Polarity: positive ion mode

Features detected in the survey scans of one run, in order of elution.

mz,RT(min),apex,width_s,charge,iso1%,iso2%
193.143,8.68,6.6e4,16,-,-,-
367.164,8.68,5.4e4,9,-,-,-
70.065,8.68,4.3e4,12,-,-,-
184.073,8.70,3.8e5,46,-,-,-
135.096,8.70,2.1e5,10,-,-,-
111.019,8.70,1.4e5,13,-,-,-
217.107,8.70,8.3e4,30,-,-,-
347.088,8.70,8.2e4,15,-,-,-
236.124,8.70,7.2e4,19,-,-,-
138.091,8.70,7.1e4,27,-,-,-
423.066,8.70,6.0e4,9,-,-,-
385.087,8.70,5.9e4,13,-,-,-
175.072,8.70,5.6e4,6,-,-,-
82.052,8.70,4.8e4,12,-,-,-
127.087,8.70,4.5e4,16,-,-,-
259.107,8.72,3.3e5,16,-,-,-
310.113,8.72,2.9e5,13,-,-,-
402.132,8.72,1.7e5,16,-,-,-
86.096,8.72,1.6e5,9,-,-,-
332.095,8.72,1.4e5,15,-,-,-
247.030,8.72,1.3e5,12,-,-,-
178.059,8.72,6.8e4,25,-,-,-
248.169,8.72,6.6e4,30,-,-,-
469.198,8.72,6.5e4,9,-,-,-
151.097,8.72,6.4e4,22,-,-,-
165.145,8.72,5.4e4,16,-,-,-
262.034,8.72,5.3e4,24,-,-,-
295.050,8.72,5.1e4,9,-,-,-
158.118,8.72,4.5e4,13,-,-,-
132.070,8.75,3.6e5,18,-,-,-
98.984,8.75,1.6e5,12,-,-,-
241.022,8.75,1.2e5,19,-,-,-
203.074,8.75,9.0e4,15,-,-,-
181.008,8.75,8.4e4,21,-,-,-
515.213,8.75,7.2e4,9,-,-,-
226.122,8.75,7.1e4,25,-,-,-
424.114,8.75,6.6e4,9,-,-,-
316.162,8.75,6.2e4,15,-,-,-
124.039,8.75,4.8e4,12,-,-,-
460.110,8.75,4.6e4,19,-,-,-
258.221,8.77,2.7e5,13,-,-,-
258.091,8.77,2.6e5,15,-,-,-
258.132,8.77,1.5e5,16,-,-,-
71.073,8.77,1.3e5,10,-,-,-
284.106,8.77,1.1e5,9,-,-,-
172.152,8.77,9.7e4,41,-,-,-
258.152,8.77,8.5e4,7,-,-,-
176.139,8.77,7.9e4,25,-,-,-
258.063,8.77,7.6e4,12,-,-,-
132.081,8.77,5.8e4,16,-,-,-
166.062,8.77,4.6e4,13,-,-,-
307.039,8.77,4.1e4,12,-,-,-
162.113,8.77,3.7e4,15,-,-,-
336.087,8.80,3.2e5,19,-,-,-
132.061,8.80,2.1e5,9,-,-,-
296.065,8.80,1.2e5,16,-,-,-
132.027,8.80,1.1e5,9,-,-,-
252.120,8.80,1.1e5,15,-,-,-
349.087,8.80,6.6e4,13,-,-,-
120.044,8.80,5.2e4,9,-,-,-
163.075,8.80,5.2e4,13,-,-,-
217.041,8.80,5.0e4,12,-,-,-
314.107,8.80,4.4e4,13,-,-,-
110.289,8.80,4.1e4,9,-,-,-
294.108,8.82,2.7e5,12,-,-,-
499.216,8.82,2.2e5,12,-,-,-
175.072,8.82,2.1e5,13,1,17,-
176.092,8.82,1.2e5,21,-,-,-
258.136,8.82,9.8e4,4,-,-,-
176.080,8.82,7.5e4,13,-,-,-
285.104,8.82,7.5e4,10,-,-,-
463.144,8.82,6.9e4,12,-,-,-
211.019,8.82,6.6e4,15,-,-,-
93.059,8.82,5.8e4,12,-,-,-
177.160,8.82,5.3e4,21,-,-,-
328.104,8.82,5.1e4,7,-,-,-
449.337,8.82,5.0e4,24,-,-,-
190.097,8.82,4.8e4,21,-,-,-
222.091,8.82,3.7e4,13,-,-,-
405.208,8.85,1.7e5,13,-,-,-
277.199,8.85,4.6e4,15,-,-,-
308.133,8.85,4.6e4,6,-,-,-
402.093,8.87,6.4e4,13,-,-,-
208.154,8.87,6.3e4,24,-,-,-
248.076,8.87,4.9e4,13,-,-,-
312.120,8.87,4.7e4,13,-,-,-
194.066,8.87,4.1e4,12,-,-,-
414.065,8.87,3.9e4,10,-,-,-
232.042,8.90,4.1e5,9,-,-,-
119.045,8.90,2.1e5,15,-,-,-
237.108,8.90,1.6e5,12,-,-,-
296.097,8.90,1.5e5,16,-,-,-
223.092,8.90,1.3e5,10,-,-,-
688.112,8.90,1.2e5,12,-,-,-
361.086,8.90,8.9e4,21,-,-,-
232.093,8.90,6.4e4,13,-,-,-
237.196,8.90,5.8e4,18,-,-,-
244.165,8.90,5.6e4,10,-,-,-
194.102,8.90,5.3e4,13,-,-,-
160.097,8.90,4.7e4,10,-,-,-
189.051,8.90,4.2e4,13,-,-,-
124.039,8.90,4.2e4,7,-,-,-
256.092,8.90,4.0e4,9,-,-,-
106.086,8.90,3.9e4,16,-,-,-
177.051,8.92,1.8e5,12,-,-,-
267.118,8.92,6.6e4,13,-,-,-
184.108,8.92,5.3e4,13,-,-,-
189.985,8.92,4.9e4,15,-,-,-
212.064,8.95,1.0e5,16,-,-,-
174.998,8.95,5.7e4,12,-,-,-
178.035,8.95,4.4e4,15,-,-,-
280.136,8.95,4.2e4,12,-,-,-
87.092,8.95,3.7e4,12,-,-,-
164.067,8.97,8.6e4,25,-,-,-
153.090,8.97,5.6e4,15,-,-,-
279.093,8.97,5.4e4,25,-,-,-
236.998,8.97,4.9e4,10,-,-,-
220.075,9.00,2.5e5,15,-,-,-
338.132,9.00,1.3e5,13,-,-,-
161.165,9.00,7.6e4,18,-,-,-
230.113,9.00,7.6e4,9,-,-,-
186.124,9.00,5.2e4,12,-,-,-
337.148,9.02,1.5e5,10,-,-,-
154.100,9.02,1.2e5,12,-,-,-
345.076,9.02,1.1e5,7,-,-,-
192.037,9.05,3.7e5,9,-,-,-
206.126,9.05,2.9e5,10,-,-,-
359.160,9.05,2.4e5,12,-,-,-
317.121,9.05,1.1e5,7,-,-,-
317.108,9.05,1.1e5,6,-,-,-
123.040,9.05,1.0e5,28,-,-,-
150.128,9.05,8.7e4,107,-,-,-
393.290,9.05,8.2e4,157,-,-,-
152.045,9.07,3.9e5,10,-,-,-
146.165,9.07,2.7e5,19,-,-,-
85.052,9.07,1.9e5,9,-,-,-
186.029,9.07,1.8e5,12,-,-,-
686.096,9.12,3.5e5,12,-,-,-
350.063,9.14,3.2e5,21,-,-,-
85.041,9.14,2.9e5,16,-,-,-
126.022,9.14,2.8e5,15,-,-,-
80.049,9.14,1.4e5,22,-,-,-
136.062,9.17,3.9e5,23,-,-,-
507.126,9.17,2.0e5,12,-,-,-
103.052,9.17,1.5e5,18,-,-,-
73.901,9.17,8.8e4,9,-,-,-
73.790,9.19,2.9e5,12,-,-,-
73.789,9.19,1.7e5,18,-,-,-
235.634,9.19,1.6e5,9,-,-,-
170.058,9.22,4.1e5,16,-,-,-
123.055,9.22,4.0e5,16,-,-,-
131.007,9.22,2.7e5,20,-,-,-
115.050,9.22,2.7e5,54,-,-,-
75.031,9.22,1.8e5,18,-,-,-
148.086,9.24,4.0e5,16,-,-,-
332.561,9.24,3.8e5,10,-,-,-
74.023,9.24,3.5e5,6,-,-,-
130.040,9.24,3.0e5,18,-,-,-
130.038,9.24,2.7e5,18,-,-,-
245.065,9.24,2.3e5,16,-,-,-
148.264,9.24,1.9e5,22,-,-,-
410.073,9.24,1.6e5,22,-,-,-
101.071,9.24,1.5e5,29,-,-,-
73.028,9.24,1.3e5,13,-,-,-
113.036,9.24,1.1e5,16,-,-,-
133.054,9.27,2.8e5,12,-,-,-
155.043,9.27,2.0e5,10,-,-,-
151.081,9.27,1.3e5,15,-,-,-
483.109,9.29,2.4e5,9,-,-,-
232.081,9.29,2.2e5,15,-,-,-
158.154,9.29,1.8e5,13,-,-,-
391.047,9.29,1.5e5,18,-,-,-
90.055,9.31,4.4e5,15,-,-,-
278.086,9.31,3.6e5,23,-,-,-
130.062,9.31,2.9e5,7,-,-,-
399.033,9.31,1.5e5,20,-,-,-
130.022,9.31,1.3e5,15,-,-,-
140.034,9.31,1.1e5,12,-,-,-
296.097,9.31,1.1e5,16,-,-,-
231.097,9.34,3.2e5,16,-,-,-
361.182,9.34,3.1e5,15,-,-,-
159.029,9.34,2.8e5,19,-,-,-
266.086,9.34,2.7e5,18,-,-,-
395.027,9.34,2.4e5,18,-,-,-
85.028,9.34,2.3e5,19,-,-,-
88.052,9.34,2.0e5,7,-,-,-
389.011,9.34,1.8e5,15,-,-,-
247.092,9.34,1.8e5,22,-,-,-
243.097,9.34,1.6e5,10,-,-,-
370.097,9.34,1.5e5,15,-,-,-
323.144,9.34,1.4e5,16,-,-,-
386.092,9.34,1.4e5,18,-,-,-
412.088,9.34,1.3e5,15,-,-,-
208.045,9.34,1.2e5,19,-,-,-
178.123,9.34,1.2e5,16,-,-,-
570.075,9.34,1.1e5,15,-,-,-
214.032,9.34,1.1e5,13,-,-,-
143.082,9.34,1.1e5,18,-,-,-
374.040,9.34,9.8e4,9,-,-,-
376.539,9.34,7.2e4,10,-,-,-
228.090,9.36,2.5e5,23,-,-,-
176.055,9.36,2.5e5,13,-,-,-
419.109,9.36,1.8e5,19,-,-,-
197.056,9.36,1.8e5,10,-,-,-
323.119,9.36,1.6e5,10,-,-,-
185.092,9.36,1.3e5,18,-,-,-
393.081,9.36,1.2e5,15,-,-,-
351.055,9.36,1.0e5,7,-,-,-
223.092,9.36,9.5e4,16,-,-,-
70.029,9.36,9.0e4,13,-,-,-
360.149,9.36,8.5e4,9,-,-,-
323.108,9.36,6.8e4,15,-,-,-
210.061,9.39,4.4e5,23,-,-,-
125.076,9.39,3.4e5,16,-,-,-
157.061,9.39,3.4e5,16,-,-,-
215.066,9.39,3.3e5,16,-,-,-
171.040,9.39,3.0e5,18,-,-,-
173.056,9.39,2.8e5,23,-,-,-
113.023,9.39,2.6e5,13,-,-,-
156.029,9.39,2.2e5,15,-,-,-
413.037,9.39,2.1e5,13,-,-,-
292.113,9.39,2.0e5,15,-,-,-
240.047,9.39,1.9e5,12,-,-,-
364.055,9.39,1.9e5,12,-,-,-
276.071,9.39,1.8e5,12,-,-,-
133.021,9.39,1.8e5,7,-,-,-
158.045,9.39,1.6e5,12,-,-,-
204.069,9.39,1.5e5,15,-,-,-
536.165,9.39,1.5e5,18,-,-,-
259.092,9.39,1.5e5,15,-,-,-
324.092,9.39,1.5e5,19,-,-,-
189.051,9.39,1.4e5,13,-,-,-
111.008,9.39,1.2e5,18,-,-,-
286.055,9.39,1.1e5,12,-,-,-
438.105,9.39,9.8e4,9,-,-,-
213.160,9.39,8.8e4,16,-,-,-
322.076,9.39,8.8e4,13,-,-,-
551.073,9.41,4.3e5,25,1,39,-
742.092,9.41,3.8e5,19,-,-,-
339.103,9.41,3.0e5,15,-,-,-
567.053,9.41,2.8e5,18,-,-,-
277.102,9.41,2.6e5,13,-,-,-
398.016,9.41,2.5e5,15,-,-,-
272.043,9.41,2.4e5,18,-,-,-
461.016,9.41,2.4e5,19,-,-,-
268.102,9.41,2.2e5,26,-,-,-
554.115,9.41,2.1e5,15,-,-,-
376.038,9.41,2.1e5,18,-,-,-
217.082,9.41,2.0e5,13,-,-,-
190.035,9.41,2.0e5,12,-,-,-
208.093,9.41,1.9e5,13,-,-,-
146.045,9.41,1.8e5,13,-,-,-
593.042,9.41,1.8e5,13,-,-,-
101.060,9.41,1.7e5,45,-,-,-
225.071,9.41,1.6e5,18,-,-,-
566.060,9.41,1.6e5,13,-,-,-
369.085,9.41,1.4e5,10,-,-,-
422.108,9.41,1.3e5,12,-,-,-
247.128,9.41,1.2e5,16,-,-,-
575.031,9.41,1.0e5,15,-,-,-
367.101,9.41,8.6e4,15,-,-,-
86.060,9.44,3.7e5,19,-,-,-
295.113,9.44,3.2e5,23,-,-,-
87.044,9.44,3.1e5,15,-,-,-
321.092,9.44,2.9e5,15,-,-,-
275.087,9.44,1.7e5,23,-,-,-
368.049,9.44,1.4e5,12,-,-,-
291.082,9.44,1.0e5,15,-,-,-
224.128,9.44,8.5e4,16,-,-,-
380.099,9.46,4.0e5,10,-,-,-
372.044,9.46,3.1e5,15,-,-,-
218.066,9.46,2.4e5,16,-,-,-
738.133,9.46,2.0e5,15,-,-,-
342.102,9.46,1.6e5,13,-,-,-
136.062,9.46,1.5e5,9,-,-,-
143.045,9.46,1.4e5,16,-,-,-
248.076,9.46,1.2e5,16,-,-,-
245.076,9.46,1.2e5,10,-,-,-
128.034,9.46,1.2e5,16,-,-,-
480.138,9.46,9.2e4,12,-,-,-
244.081,9.46,6.5e4,6,-,-,-
232.042,9.48,4.4e5,19,-,-,-
88.112,9.48,3.5e5,13,-,-,-
368.099,9.48,3.4e5,12,-,-,-
294.081,9.48,3.2e5,10,-,-,-
144.066,9.48,3.2e5,12,-,-,-
284.028,9.48,3.0e5,18,-,-,-
385.054,9.48,3.0e5,12,-,-,-
206.066,9.48,2.7e5,20,-,-,-
134.045,9.48,2.7e5,9,-,-,-
408.106,9.48,2.6e5,15,-,-,-
312.091,9.48,2.2e5,18,-,-,-
375.052,9.48,2.1e5,20,-,-,-
426.104,9.48,1.9e5,16,-,-,-
315.011,9.48,1.9e5,25,-,-,-
281.061,9.48,1.8e5,35,-,-,-
431.060,9.48,1.7e5,10,-,-,-
230.027,9.48,1.6e5,16,-,-,-
280.102,9.48,1.6e5,23,-,-,-
214.995,9.48,1.6e5,12,-,-,-
391.017,9.48,1.4e5,15,-,-,-
72.081,9.48,1.2e5,15,-,-,-
248.124,9.48,1.2e5,13,-,-,-
435.092,9.48,1.1e5,6,-,-,-
292.972,9.48,1.0e5,7,-,-,-
132.102,9.48,1.0e5,20,-,-,-
160.060,9.48,9.1e4,12,-,-,-
133.069,9.48,8.6e4,7,-,-,-
417.009,9.48,7.9e4,6,-,-,-
110.071,9.48,7.7e4,6,-,-,-
373.054,9.48,7.5e4,9,-,-,-
361.086,9.48,7.4e4,10,-,-,-
371.314,9.48,7.3e4,12,-,-,-
252.071,9.51,3.4e5,9,-,-,-
290.097,9.51,2.8e5,10,-,-,-
298.096,9.51,2.5e5,22,-,-,-
210.097,9.51,1.6e5,10,-,-,-
84.042,9.51,1.4e5,18,-,-,-
117.066,9.51,1.1e5,9,-,-,-
400.080,9.51,1.0e5,9,-,-,-
417.043,9.51,9.9e4,7,-,-,-
229.022,9.51,6.6e4,7,-,-,-
92.046,9.53,3.0e5,9,-,-,-
162.022,9.53,2.6e5,12,-,-,-
465.102,9.53,2.5e5,6,-,-,-
470.106,9.53,2.3e5,6,-,-,-
76.020,9.53,2.2e5,10,-,-,-
290.067,9.53,2.0e5,6,-,-,-
396.093,9.53,1.7e5,12,-,-,-
291.064,9.53,1.6e5,7,-,-,-
245.059,9.53,1.5e5,12,-,-,-
420.318,9.53,1.4e5,43,-,-,-
190.082,9.53,1.2e5,10,-,-,-
198.053,9.53,1.2e5,12,-,-,-
129.102,9.53,7.9e4,10,-,-,-
250.092,9.56,3.4e5,16,-,-,-
668.141,9.56,2.7e5,9,-,-,-
77.021,9.56,1.5e5,9,-,-,-
142.032,9.56,1.4e5,7,-,-,-
173.092,9.56,1.2e5,10,-,-,-
300.090,9.56,1.1e5,18,-,-,-
129.066,9.56,1.0e5,12,-,-,-
507.114,9.58,4.2e5,6,-,-,-
238.045,9.58,3.5e5,6,-,-,-
148.084,9.58,2.7e5,10,-,-,-
175.071,9.58,2.2e5,10,-,-,-
148.049,9.58,2.0e5,15,-,-,-
155.042,9.58,1.6e5,9,-,-,-
98.983,9.58,1.2e5,6,-,-,-
272.171,9.58,1.1e5,10,-,-,-
346.046,9.61,4.3e5,9,-,-,-
85.028,9.61,4.1e5,15,-,-,-
615.173,9.61,3.1e5,6,-,-,-
519.179,9.61,2.1e5,6,-,-,-
366.144,9.61,1.6e5,7,-,-,-
227.102,9.61,1.1e5,16,-,-,-
566.104,9.63,2.4e5,12,-,-,-
244.165,9.63,1.7e5,15,-,-,-
195.123,9.63,1.6e5,23,-,-,-
130.065,9.63,1.6e5,18,-,-,-
420.072,9.63,1.5e5,13,-,-,-
433.330,9.63,1.1e5,23,-,-,-
103.062,9.63,1.1e5,12,-,-,-
368.090,9.66,4.4e5,13,-,-,-
130.088,9.66,4.3e5,12,-,-,-
367.094,9.66,1.8e5,16,-,-,-
153.071,9.66,1.7e5,18,-,-,-
165.114,9.66,1.3e5,227,-,-,-
159.076,9.66,1.0e5,18,-,-,-
425.044,9.66,7.8e4,12,-,-,-
172.060,9.68,2.4e5,19,-,-,-
337.135,9.68,2.2e5,19,-,-,-
551.157,9.68,2.0e5,13,-,-,-
317.082,9.68,1.8e5,12,-,-,-
353.096,9.68,1.8e5,19,-,-,-
177.087,9.68,1.1e5,18,-,-,-
148.110,9.70,4.0e5,21,-,-,-
353.108,9.70,2.9e5,13,-,-,-
183.809,9.70,2.4e5,16,-,-,-
80.973,9.70,2.2e5,7,-,-,-
113.107,9.70,1.4e5,26,-,-,-
176.103,9.70,1.2e5,15,-,-,-
107.065,9.70,1.1e5,13,-,-,-
313.143,9.70,1.0e5,535,-,-,-
242.126,9.73,4.4e5,19,-,-,-
367.115,9.73,3.0e5,13,-,-,-
573.138,9.73,2.5e5,12,-,-,-
150.061,9.73,1.8e5,13,-,-,-
390.072,9.73,1.3e5,13,-,-,-
89.055,9.73,1.1e5,18,-,-,-
95.060,9.73,8.8e4,24,-,-,-
148.068,9.75,4.2e5,12,-,-,-
130.011,9.75,4.0e5,10,-,-,-
396.164,9.75,1.8e5,15,-,-,-
166.026,9.75,1.7e5,19,-,-,-
148.041,9.75,1.6e5,15,-,-,-
72.081,9.75,1.1e5,31,-,-,-
71.073,9.78,3.0e5,15,-,-,-
297.588,9.78,3.0e5,13,-,-,-
184.337,9.78,2.5e5,16,-,-,-
